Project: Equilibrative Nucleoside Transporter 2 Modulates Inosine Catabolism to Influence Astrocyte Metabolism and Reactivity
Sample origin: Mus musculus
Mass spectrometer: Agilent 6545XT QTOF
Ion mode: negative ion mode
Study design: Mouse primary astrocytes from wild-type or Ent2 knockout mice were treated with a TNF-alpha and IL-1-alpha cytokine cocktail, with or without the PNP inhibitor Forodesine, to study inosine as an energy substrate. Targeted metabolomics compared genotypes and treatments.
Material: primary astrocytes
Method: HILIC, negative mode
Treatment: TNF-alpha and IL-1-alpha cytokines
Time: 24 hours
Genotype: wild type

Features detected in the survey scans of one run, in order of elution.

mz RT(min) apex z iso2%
99.0 0.28 2.8e2 - -
136.9 0.29 3.4e2 - -
117.0 0.33 3.0e2 - -
73.0 0.43 3.5e2 - -
122.0 0.46 3.0e2 - -
136.9 0.54 3.4e2 - -
283.3 0.57 2.6e2 - -
99.0 0.66 3.4e2 - -
136.9 0.66 2.6e2 - -
283.3 0.68 3.1e2 - -
73.0 0.71 3.5e2 - -
69.0 0.71 3.2e2 - -
283.3 0.81 3.4e2 - -
157.0 0.98 3.4e2 - -
240.9 1.24 3.4e2 - -
100.0 1.40 3.0e2 - -
255.2 1.41 3.3e2 - -
217.0 1.42 3.2e2 - -
115.0 1.52 3.1e2 - -
255.2 1.65 2.9e2 - -
103.0 1.65 3.1e2 - -
173.0 1.80 3.5e2 - -
69.0 1.85 2.9e2 - -
53.0 1.90 3.5e2 - -
128.9 2.10 3.2e2 - -
134.9 2.16 3.1e2 - -
117.0 2.30 2.9e2 - -
329.1 2.39 3.1e2 - -
217.0 2.39 2.5e2 - -
201.0 2.49 2.9e2 - -
141.0 2.65 3.3e2 - -
122.0 2.67 3.2e2 - -
255.2 2.71 2.9e2 - -
257.9 2.89 2.9e2 - -
154.9 2.98 3.6e2 - -
255.2 2.99 3.3e2 - -
173.0 2.99 3.2e2 - -
85.0 3.00 3.4e2 - -
287.0 3.00 3.2e2 - -
175.0 3.16 3.4e2 - -
